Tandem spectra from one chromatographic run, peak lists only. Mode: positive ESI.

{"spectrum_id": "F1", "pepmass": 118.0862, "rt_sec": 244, "ions": {"98.9519": 37, "118.0881": 999}}

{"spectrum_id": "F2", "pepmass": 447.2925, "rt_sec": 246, "ions": {"127.1111": 115, "133.0837": 158, "139.0415": 79, "209.0759": 69, "221.1361": 184, "251.1215": 86, "261.1098": 175, "267.1467": 59, "286.1109": 150, "291.1155": 66, "296.1319": 61, "313.1003": 56, "317.1779": 66, "327.1761": 95, "347.2130": 87, "349.2006": 86, "361.1258": 79, "372.0656": 59, "383.1090": 84, "393.2298": 49, "404.1402": 54, "407.1656": 100, "410.2540": 84, "411.2681": 143, "444.2547": 63, "445.2710": 54, "445.3383": 64, "447.2875": 999}}

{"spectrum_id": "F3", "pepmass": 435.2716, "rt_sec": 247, "ions": {"109.0660": 139, "117.0899": 94, "177.1006": 120, "179.0458": 101, "183.0578": 90, "184.1097": 101, "213.1084": 99, "231.1231": 78, "262.1127": 170, "262.1822": 130, "266.0577": 138, "273.1409": 111, "305.2105": 99, "309.0398": 109, "319.1116": 138, "319.1471": 109, "331.1861": 84, "335.1930": 153, "370.0180": 94, "384.2138": 76, "387.1644": 122, "393.2938": 76, "401.1966": 84, "401.2318": 111, "415.2382": 109, "417.2740": 84, "433.2929": 195, "435.2769": 999}}

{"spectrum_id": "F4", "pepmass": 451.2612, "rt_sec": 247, "ions": {"121.0404": 337, "125.0944": 435, "159.1236": 245, "171.0802": 386, "171.1101": 251, "229.1432": 257, "231.1468": 300, "249.1468": 245, "251.1296": 999, "261.1127": 392, "262.1150": 276, "279.1489": 257, "280.2013": 270, "291.1523": 356, "294.1388": 349, "309.1719": 491, "315.1925": 417, "331.2020": 257, "368.1036": 276, "375.2194": 239, "387.0521": 227, "392.2093": 435, "392.2577": 251, "404.1497": 288, "408.0460": 411, "434.2184": 239, "449.1817": 294, "449.2630": 865}}

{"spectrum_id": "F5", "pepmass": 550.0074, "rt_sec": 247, "ions": {"85.0435": 243, "133.0843": 301, "151.9779": 261, "177.0892": 297, "182.0605": 257, "221.1431": 320, "225.1063": 243, "248.9091": 320, "259.0106": 297, "261.0999": 243, "287.9659": 414, "291.1502": 261, "293.0479": 288, "294.0935": 270, "309.0975": 274, "309.1636": 450, "314.1660": 257, "315.1821": 292, "393.2280": 292, "393.8506": 243, "411.9402": 248, "423.0440": 320, "451.9514": 463, "525.3839": 243, "527.0018": 356, "535.3328": 329, "541.5187": 283, "547.3017": 999}}

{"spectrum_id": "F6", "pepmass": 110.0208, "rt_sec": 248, "ions": {"90.9029": 565, "90.9445": 999, "108.1392": 376}}

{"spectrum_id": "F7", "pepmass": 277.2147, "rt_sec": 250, "ions": {"83.0829": 879, "85.0978": 380, "93.0730": 727, "97.0626": 586, "97.1071": 847, "111.1122": 554, "124.1183": 814, "137.0883": 586, "155.0810": 575, "174.0291": 543, "181.9910": 749, "207.1395": 945, "212.9186": 608, "241.1985": 999, "250.2270": 640, "254.0669": 608}}

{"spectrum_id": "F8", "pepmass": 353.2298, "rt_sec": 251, "ions": {"143.0844": 15, "177.1246": 27, "179.1292": 31, "189.1151": 42, "189.1450": 44, "225.1489": 40, "229.1120": 70, "243.0602": 46, "249.1145": 40, "255.0695": 65, "273.1759": 33, "277.2188": 43, "299.0933": 42, "303.1749": 60, "317.2083": 36, "330.9868": 40, "331.2904": 28, "335.1947": 59, "339.9045": 20, "351.1468": 48, "351.2118": 197, "351.2730": 23, "353.2277": 999}}

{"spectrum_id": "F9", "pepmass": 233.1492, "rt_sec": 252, "ions": {"91.0578": 196, "97.0616": 96, "105.0700": 145, "109.0617": 58, "147.1148": 141, "178.0751": 83, "215.1785": 113, "217.1026": 169, "229.9238": 102, "233.1496": 999}}

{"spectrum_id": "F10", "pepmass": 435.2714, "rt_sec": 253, "ions": {"99.0449": 120, "119.0504": 90, "159.1135": 94, "180.0777": 97, "181.0847": 236, "185.0091": 62, "226.0771": 60, "234.9906": 66, "239.1577": 53, "245.1364": 74, "273.0535": 124, "273.1710": 55, "278.2028": 64, "317.1700": 67, "319.1266": 101, "321.0663": 55, "346.0868": 73, "347.2167": 152, "367.2431": 83, "371.1571": 76, "371.2208": 94, "393.2866": 69, "417.2568": 66, "417.8969": 46, "418.2500": 122, "433.2181": 78, "433.2559": 257, "435.2679": 999}}

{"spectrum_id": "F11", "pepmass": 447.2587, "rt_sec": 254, "ions": {"177.0188": 537, "185.1647": 442, "193.1254": 526, "201.1515": 547, "223.2183": 558, "237.1440": 578, "241.1430": 558, "277.2149": 715, "283.1716": 620, "291.1501": 273, "291.9554": 221, "303.1863": 999, "317.1011": 505, "324.1573": 389, "345.1635": 284, "347.1687": 558, "366.0808": 936, "367.1362": 505, "383.2435": 410, "385.0984": 379, "393.2697": 526, "402.0324": 484, "402.2871": 505, "407.0693": 473, "407.1302": 610, "429.2451": 558, "445.2700": 505}}

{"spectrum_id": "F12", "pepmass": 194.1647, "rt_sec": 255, "ions": {"116.0704": 434, "121.1056": 201, "150.1317": 116, "169.9569": 999, "170.9572": 101, "171.9538": 113, "177.1655": 170, "189.9629": 132}}

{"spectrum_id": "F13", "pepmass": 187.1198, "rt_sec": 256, "ions": {"181.1214": 213, "181.9464": 170, "187.1183": 999}}

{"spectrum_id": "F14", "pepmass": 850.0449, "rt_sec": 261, "ions": {"117.0898": 71, "133.0878": 113, "200.0157": 79, "207.0702": 75, "209.0773": 111, "221.1513": 107, "276.9786": 65, "281.1884": 64, "286.1780": 64, "298.1424": 87, "311.1944": 72, "321.1346": 69, "339.9419": 69, "357.1325": 89, "360.2278": 76, "373.2489": 94, "397.1258": 65, "431.9524": 98, "454.9453": 65, "461.1588": 64, "479.1887": 67, "563.9645": 83, "635.9740": 63, "675.9844": 89, "807.9944": 999, "809.0062": 293, "847.3478": 63, "850.0414": 671}}

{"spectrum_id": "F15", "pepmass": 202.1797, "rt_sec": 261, "ions": {"97.0648": 517, "97.1000": 517, "139.1082": 999, "174.1853": 758, "175.0921": 578, "182.9566": 674}}

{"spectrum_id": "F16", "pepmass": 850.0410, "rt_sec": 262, "ions": {"89.0609": 58, "96.0512": 45, "108.0558": 58, "159.0779": 43, "173.1071": 46, "183.1182": 51, "191.0813": 45, "197.1309": 43, "209.0830": 50, "209.1388": 45, "229.9243": 59, "251.0797": 47, "271.1521": 53, "274.9850": 48, "319.9373": 41, "339.9440": 45, "358.9455": 57, "368.9780": 52, "505.2537": 49, "563.9681": 55, "583.9757": 43, "635.9644": 66, "655.9662": 105, "675.9729": 130, "808.0035": 999, "808.9969": 135, "809.9922": 52, "850.0447": 370}}

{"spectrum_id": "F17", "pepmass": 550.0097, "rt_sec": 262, "ions": {"89.0621": 500, "99.0446": 476, "99.0826": 492, "132.9705": 484, "133.0835": 661, "133.9688": 999, "151.0332": 553, "175.9966": 530, "177.1094": 422, "192.0762": 453, "196.0784": 500, "203.1324": 592, "213.1151": 446, "245.1335": 484, "249.8908": 500, "267.1598": 607, "321.9218": 730, "335.1779": 891, "387.1445": 461, "393.2108": 446, "421.0804": 500, "461.0967": 553, "481.2632": 453, "492.0775": 584, "504.1635": 430, "526.9959": 661, "547.2452": 476, "547.3113": 515}}

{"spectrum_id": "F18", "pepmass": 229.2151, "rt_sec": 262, "ions": {"89.0543": 666, "111.0860": 874, "116.9608": 999, "117.0878": 707, "173.0898": 680, "191.1781": 818}}

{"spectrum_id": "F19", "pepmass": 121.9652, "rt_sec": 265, "ions": {"93.0679": 124, "109.9902": 100, "121.9646": 999}}

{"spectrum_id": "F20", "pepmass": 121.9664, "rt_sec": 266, "ions": {"103.9518": 146, "113.9569": 322, "121.9629": 999}}

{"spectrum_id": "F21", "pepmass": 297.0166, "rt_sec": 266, "ions": {"151.0018": 450, "153.1261": 522, "159.1133": 477, "175.9769": 459, "177.1523": 441, "191.1764": 441, "217.0829": 198, "237.0965": 315, "237.2229": 549, "239.1192": 405, "249.9087": 558, "255.2307": 315, "257.0553": 423, "257.2585": 459, "261.0359": 495, "271.1474": 819, "295.1857": 999}}

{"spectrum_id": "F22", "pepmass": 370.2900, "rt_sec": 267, "ions": {"107.0489": 944, "109.1045": 890, "129.0542": 712, "136.0701": 903, "147.0660": 903, "148.0730": 411, "161.0597": 821, "171.1389": 547, "212.1274": 848, "231.0528": 999, "253.2112": 712, "255.8984": 958, "259.1873": 862, "285.1766": 630, "289.2313": 986, "309.1569": 397, "310.3066": 698, "317.1945": 671, "326.2187": 370, "334.2859": 192, "341.1085": 506, "347.0957": 561, "351.2176": 780, "365.1995": 520}}

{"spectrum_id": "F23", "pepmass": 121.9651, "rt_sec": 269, "ions": {"103.9540": 141, "121.9650": 999}}

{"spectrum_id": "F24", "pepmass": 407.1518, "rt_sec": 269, "ions": {"107.0891": 137, "121.0597": 236, "133.0816": 151, "135.0464": 108, "139.0514": 181, "165.0502": 163, "167.1471": 55, "205.1126": 137, "221.1381": 35, "262.2231": 143, "295.1909": 128, "308.1182": 52, "325.0663": 181, "350.1190": 117, "351.1513": 125, "367.1573": 140, "368.1800": 87, "373.2223": 163, "385.1318": 402, "385.1596": 108, "390.2834": 96, "391.2529": 143, "397.0901": 189, "407.1568": 999}}

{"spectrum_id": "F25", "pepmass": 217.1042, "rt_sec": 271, "ions": {"103.0736": 176, "151.9361": 41, "152.9395": 131, "166.1638": 307, "173.0839": 217, "212.9369": 191, "212.9700": 262, "217.1049": 999}}

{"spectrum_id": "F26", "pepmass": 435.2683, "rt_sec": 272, "ions": {"133.0304": 99, "183.1012": 94, "191.1400": 62, "204.8821": 88, "217.0296": 92, "219.0968": 121, "225.1050": 110, "227.0591": 95, "253.1391": 154, "257.1016": 86, "268.0064": 138, "294.1714": 77, "303.1586": 134, "308.1336": 48, "337.1106": 72, "349.1825": 83, "359.1238": 88, "367.0472": 73, "369.2690": 61, "370.1970": 94, "374.1149": 55, "392.2461": 61, "393.2891": 121, "411.1550": 55, "417.2197": 59, "433.2145": 64, "433.2701": 261, "435.2679": 999}}

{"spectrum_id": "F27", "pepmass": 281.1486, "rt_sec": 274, "ions": {"95.0816": 708, "117.9558": 546, "122.1004": 592, "133.1016": 372, "145.0637": 523, "149.1353": 534, "155.1516": 883, "165.0721": 662, "178.0770": 650, "197.0567": 360, "197.0910": 523, "208.0718": 546, "208.9759": 581, "211.0815": 627, "223.1174": 569, "225.1944": 128, "241.2135": 755, "251.1327": 999, "263.2062": 453, "264.1636": 430, "265.2607": 418, "277.0139": 697, "279.2204": 430}}

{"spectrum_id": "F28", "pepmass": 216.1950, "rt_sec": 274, "ions": {"163.1488": 609, "181.0202": 768, "192.9657": 999}}

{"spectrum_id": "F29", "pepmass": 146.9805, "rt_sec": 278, "ions": {"105.9556": 290, "123.9649": 740, "124.9680": 112, "131.9584": 135, "146.9796": 999}}

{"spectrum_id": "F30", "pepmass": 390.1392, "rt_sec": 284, "ions": {"113.9659": 180, "131.9736": 69, "149.0185": 146, "165.0385": 48, "185.0297": 61, "208.1784": 59, "225.1532": 58, "234.9965": 55, "240.9811": 183, "251.1378": 65, "274.0293": 57, "279.1539": 50, "314.2052": 53, "331.1027": 141, "331.3535": 52, "333.1396": 59, "348.0952": 66, "349.1147": 999, "350.1170": 100, "351.1522": 124, "367.1271": 318, "368.1297": 53, "369.1607": 75, "372.1266": 77, "385.1369": 250, "386.1403": 57, "387.1340": 93, "388.2174": 100}}

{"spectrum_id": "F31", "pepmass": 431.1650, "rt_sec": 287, "ions": {"125.0997": 86, "169.9836": 74, "183.1039": 117, "185.0081": 72, "230.9848": 99, "231.9831": 80, "235.0992": 80, "240.9833": 127, "250.9223": 84, "260.9849": 124, "261.9954": 96, "285.1568": 118, "286.0533": 79, "316.1466": 76, "328.2821": 145, "331.1021": 150, "347.1131": 117, "348.1165": 85, "349.1078": 809, "350.1228": 176, "352.1193": 74, "367.1248": 315, "368.1241": 86, "385.1291": 330, "390.1419": 637, "391.1387": 96, "408.1460": 999, "409.1500": 218}}

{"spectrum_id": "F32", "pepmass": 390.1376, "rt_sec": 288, "ions": {"97.0666": 169, "125.0932": 127, "150.0303": 105, "162.0903": 136, "167.0345": 105, "212.0469": 152, "222.9681": 261, "227.1108": 130, "238.9912": 132, "240.9798": 343, "241.9883": 148, "245.9961": 113, "267.1166": 117, "319.0584": 121, "329.0958": 123, "330.1208": 183, "331.1021": 331, "332.1068": 107, "349.1113": 999, "351.1096": 203, "351.1547": 109, "367.1179": 444, "368.1306": 300, "369.1710": 144, "372.1200": 136, "385.1400": 538, "386.1202": 125, "390.1328": 119}}

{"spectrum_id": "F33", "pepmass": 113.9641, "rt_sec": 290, "ions": {"90.9469": 203, "113.9616": 999}}

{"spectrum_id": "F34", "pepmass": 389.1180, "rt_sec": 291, "ions": {"113.9621": 210, "114.9678": 82, "131.9783": 133, "149.0245": 69, "185.1295": 61, "193.9238": 144, "195.0442": 77, "209.9418": 103, "211.9326": 600, "213.9286": 90, "227.1077": 114, "229.9418": 448, "241.1761": 72, "245.1225": 141, "252.9370": 86, "263.1278": 146, "286.1448": 351, "287.1481": 68, "343.0833": 65, "348.0992": 109, "349.1248": 77, "361.0927": 235, "366.1030": 410, "367.0994": 92, "384.1130": 999, "385.1195": 113, "386.1154": 156, "389.1201": 147}}

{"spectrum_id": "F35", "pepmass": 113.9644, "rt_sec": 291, "ions": {"102.5123": 389, "113.9646": 999}}

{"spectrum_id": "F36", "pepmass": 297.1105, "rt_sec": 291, "ions": {"97.0985": 116, "113.0957": 136, "123.0767": 119, "142.9378": 184, "166.0613": 116, "177.1590": 519, "185.1347": 141, "195.1687": 162, "196.1820": 104, "221.2288": 165, "237.2195": 97, "239.2168": 133, "240.2321": 199, "243.1777": 160, "251.1997": 112, "256.2631": 124, "257.2410": 245, "259.2044": 213, "266.9998": 119, "275.2493": 170, "277.2163": 223, "278.2131": 167, "279.2320": 97, "280.2280": 109, "290.8782": 158, "295.1827": 80, "295.2279": 121, "297.1105": 999}}

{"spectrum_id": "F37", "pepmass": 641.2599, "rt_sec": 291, "ions": {"91.0517": 187, "113.9612": 280, "169.1258": 157, "183.1413": 153, "193.9198": 229, "211.9301": 999, "227.1013": 160, "229.9441": 976, "237.1778": 155, "264.1364": 217, "268.1344": 319, "286.1422": 162, "309.9018": 402, "327.1207": 148, "348.0999": 335, "349.0890": 185, "361.0935": 231, "366.1010": 414, "384.1122": 587, "385.1202": 338, "389.1220": 789, "390.0979": 210, "390.1271": 446, "407.1409": 160, "446.1378": 178, "465.0773": 180, "520.2646": 148, "561.2841": 190}}

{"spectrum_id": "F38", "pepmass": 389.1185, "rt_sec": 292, "ions": {"109.0648": 115, "112.9639": 111, "113.9620": 506, "131.9768": 315, "183.1000": 127, "185.8734": 122, "190.0565": 145, "193.0650": 183, "193.9187": 127, "211.9299": 512, "216.0336": 108, "229.9390": 882, "243.1106": 273, "281.1346": 122, "284.1515": 141, "286.1470": 550, "333.2463": 108, "343.0809": 188, "348.0914": 118, "361.0911": 185, "362.0935": 143, "366.1037": 640, "370.2139": 118, "371.2253": 183, "384.1181": 739, "385.1199": 122, "386.1208": 209, "387.2313": 999}}

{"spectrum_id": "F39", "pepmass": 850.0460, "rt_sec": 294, "ions": {"563.9730": 45, "675.9786": 149, "808.0003": 999, "809.0021": 155, "850.0505": 426}}

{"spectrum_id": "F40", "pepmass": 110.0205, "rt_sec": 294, "ions": {"98.5127": 999, "99.9479": 281}}

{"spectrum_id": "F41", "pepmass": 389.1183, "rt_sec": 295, "ions": {"98.9835": 851, "100.9870": 142, "113.9618": 616, "131.9739": 227, "155.0748": 142, "174.9934": 554, "176.9907": 156, "193.9209": 173, "211.9340": 574, "229.9426": 973, "230.7748": 130, "245.1196": 237, "250.9940": 541, "252.9972": 558, "255.0041": 136, "261.1572": 189, "263.1304": 187, "286.1415": 473, "305.0309": 124, "311.2333": 132, "327.0027": 357, "329.0086": 574, "331.0058": 177, "366.1030": 295, "367.0994": 265, "384.1110": 768, "386.1179": 146, "387.2348": 999}}

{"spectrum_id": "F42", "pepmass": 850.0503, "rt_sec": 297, "ions": {"299.9197": 44, "321.1527": 62, "359.9462": 52, "543.9689": 74, "563.9625": 57, "583.9848": 40, "655.9809": 53, "675.9858": 103, "807.9985": 999, "808.9995": 105, "850.0436": 388}}

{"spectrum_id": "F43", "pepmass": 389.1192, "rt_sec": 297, "ions": {"98.9854": 450, "134.0451": 88, "147.0618": 101, "149.0238": 70, "149.1363": 65, "174.9906": 525, "176.9893": 211, "211.9242": 195, "227.1112": 73, "229.9422": 104, "243.1071": 66, "245.0441": 70, "251.0007": 999, "252.9987": 415, "254.9905": 65, "259.1867": 83, "281.1435": 65, "327.0033": 290, "327.2155": 70, "329.0062": 568, "330.0093": 413, "330.9996": 286, "347.1777": 106, "348.9860": 239, "350.0598": 85, "366.0992": 137, "368.1438": 118, "387.0758": 67}}

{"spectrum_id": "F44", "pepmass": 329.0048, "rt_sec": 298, "ions": {"98.9840": 999, "174.9922": 693, "176.9880": 320, "251.0001": 233, "252.0025": 40, "252.9964": 335, "253.9973": 46, "327.0078": 48, "327.1769": 41, "329.0034": 85}}

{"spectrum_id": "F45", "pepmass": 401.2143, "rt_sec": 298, "ions": {"85.0634": 192, "127.1110": 192, "179.0467": 79, "205.0872": 113, "215.0927": 91, "261.2451": 96, "271.1794": 156, "290.2551": 163, "296.2903": 108, "299.1287": 106, "324.2297": 125, "333.1302": 120, "343.1478": 106, "345.2217": 132, "351.1519": 79, "353.1023": 43, "361.0667": 79, "361.1050": 108, "361.1710": 96, "371.1624": 120, "377.1586": 94, "379.1817": 135, "380.1846": 127, "382.3021": 113, "393.7081": 223, "401.2093": 999}}

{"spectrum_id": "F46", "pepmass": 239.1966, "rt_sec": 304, "ions": {"121.0995": 123, "152.1584": 43, "163.0783": 335, "209.0259": 130, "239.1996": 999}}

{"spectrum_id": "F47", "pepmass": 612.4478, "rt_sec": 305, "ions": {"125.0934": 231, "157.1049": 180, "160.9902": 136, "171.1364": 166, "173.1250": 111, "189.0934": 93, "195.1332": 102, "199.1273": 122, "227.1172": 120, "239.1984": 999, "247.0615": 107, "264.0435": 95, "267.1537": 95, "275.2264": 149, "298.2766": 95, "299.2785": 122, "316.2835": 633, "317.2848": 370, "319.1506": 124, "328.2338": 91, "333.1585": 135, "338.2586": 282, "341.0742": 111, "372.8780": 98, "387.2385": 122, "433.2266": 324, "581.2737": 138, "609.3607": 151}}

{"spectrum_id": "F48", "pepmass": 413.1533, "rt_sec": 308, "ions": {"109.9743": 135, "113.9618": 86, "137.0965": 111, "145.0096": 102, "168.9032": 126, "170.9933": 89, "181.0495": 111, "193.0689": 82, "207.0742": 82, "211.1325": 76, "237.1255": 91, "267.1356": 147, "276.2013": 111, "285.1538": 202, "310.2643": 85, "329.0842": 85, "349.1093": 343, "350.1162": 108, "367.1192": 999, "368.1215": 261, "369.1437": 77, "372.1232": 191, "374.1303": 127, "385.1268": 611, "387.1172": 108, "390.1331": 575, "393.3002": 91, "408.1654": 176}}

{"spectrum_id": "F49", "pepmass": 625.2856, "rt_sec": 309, "ions": {"171.1413": 19, "261.1353": 20, "266.9218": 20, "269.9324": 18, "291.9392": 21, "387.1632": 25, "445.3116": 437, "446.3150": 135, "447.3103": 20, "499.3208": 37, "527.3170": 438, "528.3198": 83, "529.3171": 51, "540.0082": 23, "545.3301": 99, "546.3282": 25, "622.0297": 233, "622.3265": 26, "623.0273": 108, "623.3326": 19, "625.2851": 999}}

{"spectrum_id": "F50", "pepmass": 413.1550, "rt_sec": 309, "ions": {"119.0886": 137, "130.0847": 146, "143.1039": 117, "192.1453": 117, "193.0676": 106, "193.9808": 104, "209.1534": 122, "231.0974": 108, "235.1106": 117, "248.9432": 117, "255.1518": 126, "263.1152": 108, "265.1169": 157, "267.1363": 236, "349.1083": 502, "357.3031": 126, "367.1298": 646, "368.1153": 179, "369.1180": 179, "372.1196": 226, "385.1337": 999, "386.1436": 126, "390.1342": 391, "391.1423": 199, "395.2733": 142, "408.1506": 330, "411.0882": 117, "411.2149": 104}}

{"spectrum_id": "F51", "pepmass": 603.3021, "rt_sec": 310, "ions": {"89.0551": 144, "109.0672": 151, "133.0885": 230, "135.0802": 178, "143.0300": 369, "155.1027": 153, "159.0935": 169, "179.0364": 155, "183.1185": 144, "199.1682": 200, "225.0036": 999, "226.9959": 149, "228.1352": 220, "229.2246": 135, "239.1498": 144, "241.1550": 149, "273.1925": 142, "273.2385": 333, "274.2434": 364, "313.0563": 185, "319.1618": 162, "327.1656": 144, "357.0692": 209, "419.1272": 135, "423.3429": 295, "445.1469": 146, "463.1518": 241, "488.3578": 137}}

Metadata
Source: Homo sapiens
Acquired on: maXis
Preparation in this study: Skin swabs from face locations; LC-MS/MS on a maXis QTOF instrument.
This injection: treatment: Colgate facial cleanser; time: day 14, 88 hours after use; material: facial skin swab
Data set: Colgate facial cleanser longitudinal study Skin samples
